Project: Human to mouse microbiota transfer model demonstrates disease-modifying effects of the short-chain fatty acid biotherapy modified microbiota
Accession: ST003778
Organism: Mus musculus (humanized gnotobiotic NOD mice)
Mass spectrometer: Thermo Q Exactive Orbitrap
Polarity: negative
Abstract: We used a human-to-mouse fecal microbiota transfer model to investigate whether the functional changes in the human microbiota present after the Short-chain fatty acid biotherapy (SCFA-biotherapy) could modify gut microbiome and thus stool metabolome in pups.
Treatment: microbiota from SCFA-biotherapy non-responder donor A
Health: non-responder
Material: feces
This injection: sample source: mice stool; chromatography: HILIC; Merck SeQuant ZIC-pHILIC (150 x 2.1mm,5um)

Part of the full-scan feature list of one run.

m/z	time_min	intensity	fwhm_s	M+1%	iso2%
188.102	3.89	2.0e6	10	-	-
265.217	3.91	2.1e6	24	-	-
307.192	3.91	2.0e6	32	-	-
498.291	3.91	1.8e6	6	-	-
243.223	3.92	1.9e6	37	-	-
447.311	3.92	1.8e6	12	-	-
277.249	3.94	2.1e6	8	-	-
436.283	3.94	2.0e6	51	-	-
390.203	3.94	1.8e6	5	-	-
515.299	3.94	1.6e6	13	-	-
553.319	3.95	1.9e6	9	-	-
351.218	3.95	1.8e6	15	-	-
476.277	3.97	2.4e6	45	-	-
475.341	3.97	2.1e6	11	-	-
433.332	3.97	2.0e6	53	-	-
279.110	3.97	1.2e6	7	-	-
497.294	3.98	2.4e6	9	-	-
374.244	3.98	2.2e6	23	-	-
275.148	3.98	1.8e6	16	-	-
225.161	3.98	1.7e6	8	-	-
395.244	3.98	1.4e6	8	-	-
460.244	4.00	1.2e6	7	-	-
373.259	4.01	2.3e6	27	-	-
583.278	4.01	2.2e6	42	-	-
342.177	4.01	1.4e6	8	-	-
374.172	4.04	1.6e6	49	-	-
351.254	4.04	1.5e6	22	-	-
227.129	4.06	1.6e6	19	-	-
233.102	4.06	1.4e6	12	-	-
422.267	4.06	1.4e6	9	-	-
631.493	4.07	1.9e6	20	-	-
467.274	4.07	1.8e6	6	-	-
450.261	4.07	1.5e6	8	-	-
325.238	4.09	1.6e6	6	-	-
498.292	4.09	1.3e6	6	-	-
397.259	4.10	1.4e6	9	-	-
272.231	4.12	1.2e6	10	-	-
580.326	4.13	2.5e6	17	-	-
582.282	4.13	1.7e6	6	-	-
292.197	4.13	1.7e6	14	-	-
92.066	4.13	1.1e6	18	-	-
322.275	4.16	1.5e6	22	-	-
354.273	4.18	2.4e6	16	-	-
649.344	4.18	2.2e6	24	-	-
524.300	4.18	2.0e6	13	-	-
449.326	4.18	1.8e6	47	-	-
242.107	4.18	1.6e6	8	-	-
363.217	4.18	1.2e6	10	-	-
340.159	4.19	2.6e6	23	-	-
94.980	4.19	2.0e6	31	-	-
367.249	4.19	1.7e6	11	-	-
593.332	4.21	2.3e6	8	-	-
315.127	4.21	2.3e6	17	-	-
512.269	4.21	2.0e6	34	-	-
249.096	4.22	2.5e6	11	-	-
275.202	4.22	1.4e6	7	-	-
219.175	4.24	2.5e6	52	-	-
255.635	4.24	1.7e6	16	-	-
268.168	4.24	1.6e6	5	-	-
447.311	4.24	1.5e6	15	-	-
471.313	4.24	1.3e6	17	-	-
226.112	4.25	2.4e6	24	-	-
277.157	4.25	2.3e6	21	-	-
519.322	4.25	1.7e6	7	-	-
493.335	4.25	1.3e6	19	-	-
389.250	4.27	1.9e6	12	-	-
254.152	4.27	1.4e6	13	-	-
456.261	4.28	2.0e6	37	-	-
309.223	4.28	1.8e6	24	-	-
443.218	4.28	1.7e6	24	-	-
330.134	4.28	1.6e6	19	-	-
322.618	4.28	1.5e6	9	-	-
349.237	4.28	1.1e6	8	-	-
265.217	4.28	1.1e6	13	-	-
323.186	4.28	1.0e6	14	-	-
263.632	4.30	2.3e6	19	-	-
324.218	4.30	1.7e6	14	-	-
425.251	4.30	1.5e6	35	-	-
277.128	4.30	1.3e6	7	-	-
256.127	4.31	2.6e6	10	-	-
194.078	4.31	1.5e6	22	-	-
311.161	4.31	1.2e6	9	-	-
307.191	4.31	1.1e6	5	-	-
357.167	4.33	2.4e6	15	-	-
594.780	4.33	2.2e6	18	-	-
305.175	4.33	1.5e6	22	-	-
267.160	4.33	1.2e6	5	-	-
270.252	4.33	1.2e6	11	-	-
473.276	4.33	1.0e6	9	-	-
580.324	4.34	1.8e6	25	-	-
351.254	4.34	1.3e6	7	-	-
391.212	4.36	2.2e6	44	-	-
281.274	4.36	2.0e6	7	-	-
359.280	4.36	1.7e6	24	-	-
329.066	4.36	1.4e6	17	-	-
355.212	4.36	1.1e6	6	-	-
239.112	4.36	1.1e6	5	-	-
313.108	4.37	1.9e6	36	-	-
511.326	4.37	1.5e6	21	-	-
259.182	4.37	1.3e6	7	-	-
634.513	4.37	1.1e6	10	-	-
327.253	4.39	1.8e6	16	-	-
179.593	4.39	1.6e6	12	-	-
401.253	4.39	1.6e6	14	-	-
283.190	4.39	1.5e6	12	-	-
158.127	4.39	1.2e6	15	-	-
675.806	4.40	2.2e6	24	-	-
242.090	4.40	1.9e6	21	-	-
392.288	4.40	1.8e6	30	-	-
323.626	4.40	1.4e6	10	-	-
389.271	4.40	1.3e6	24	-	-
403.247	4.40	9.6e5	7	-	-
512.333	4.42	2.4e6	22	52	-
281.198	4.42	2.3e6	16	-	-
484.314	4.42	1.8e6	24	-	-
582.340	4.43	1.5e6	24	-	-
377.173	4.43	1.3e6	10	-	-
203.101	4.43	1.2e6	13	-	-
275.148	4.43	1.2e6	13	-	-
92.066	4.43	1.2e6	14	-	-
291.645	4.45	2.3e6	5	-	-
264.165	4.45	1.6e6	16	-	-
229.144	4.45	1.3e6	9	-	-
620.301	4.46	1.6e6	9	-	-
475.257	4.46	1.5e6	15	-	-
340.212	4.46	1.3e6	6	-	-
316.135	4.48	2.4e6	33	-	-
267.134	4.48	1.9e6	14	-	-
298.132	4.48	1.9e6	32	-	-
649.345	4.48	1.5e6	10	-	-
307.191	4.48	1.4e6	4	-	-
377.290	4.48	1.3e6	5	-	-
477.357	4.48	1.2e6	10	-	-
429.203	4.48	1.1e6	6	-	-
263.158	4.48	1.1e6	11	-	-
276.121	4.48	9.3e5	10	-	-
377.233	4.49	1.8e6	17	-	-
281.290	4.49	1.1e6	8	-	-
237.113	4.49	9.8e5	6	-	-
408.211	4.51	1.4e6	10	-	-
285.170	4.51	1.0e6	6	-	-
375.275	4.52	2.5e6	35	-	-
442.281	4.52	2.1e6	22	-	-
911.499	4.52	2.1e6	19	-	-
449.868	4.52	1.6e6	13	-	-
493.295	4.52	1.1e6	5	-	-
796.456	4.54	1.7e6	27	-	-
558.268	4.57	2.6e6	17	-	-
253.145	4.57	1.5e6	5	-	-
395.243	4.57	1.5e6	24	-	-
519.329	4.57	1.5e6	15	-	-
377.088	4.57	1.1e6	10	-	-
450.262	4.58	1.5e6	13	-	-
463.306	4.58	1.5e6	19	-	-
594.780	4.58	1.5e6	5	-	-
332.252	4.58	1.4e6	14	-	-
211.098	4.58	1.3e6	9	-	-
582.282	4.60	2.0e6	13	-	-
293.067	4.60	1.2e6	9	-	-
416.247	4.60	1.2e6	21	-	-
440.267	4.61	2.6e6	42	-	-
675.304	4.61	2.5e6	21	-	-
489.355	4.61	2.5e6	35	-	-
241.134	4.61	2.1e6	6	-	-
281.281	4.61	1.9e6	5	-	-
326.172	4.61	1.8e6	21	-	-
394.230	4.61	1.3e6	27	-	-
471.313	4.61	1.2e6	9	-	-
203.129	4.63	2.4e6	9	-	-
368.215	4.63	1.7e6	14	-	-
379.103	4.63	9.7e5	5	-	-
239.056	4.64	2.2e6	5	-	-
112.985	4.64	1.7e6	4	-	-
224.093	4.64	1.6e6	5	-	-
129.056	4.64	1.6e6	9	-	-
220.637	4.64	1.6e6	21	-	-
195.102	4.64	1.2e6	15	-	-
376.188	4.64	1.1e6	8	-	-
435.864	4.66	2.0e6	10	-	-
256.065	4.66	2.0e6	5	-	-
237.124	4.66	1.5e6	10	-	-
297.146	4.66	1.2e6	10	-	-
235.099	4.66	1.2e6	8	-	-
381.191	4.67	2.6e6	11	-	-
219.086	4.67	2.5e6	30	-	-
309.146	4.67	2.4e6	10	-	-
450.297	4.67	2.3e6	11	-	-
254.103	4.67	2.1e6	7	-	-
443.225	4.67	2.0e6	8	-	-
429.248	4.67	2.0e6	6	-	-
207.620	4.67	2.0e6	10	-	-
537.265	4.67	1.8e6	5	-	-
245.645	4.67	1.8e6	8	-	-
154.062	4.67	1.5e6	10	-	-
559.472	4.67	1.3e6	6	-	-
209.119	4.67	1.1e6	14	-	-
421.185	4.67	1.0e6	8	-	-
183.102	4.69	2.6e6	13	-	-
423.203	4.69	2.5e6	17	-	-
489.271	4.69	2.4e6	6	-	-
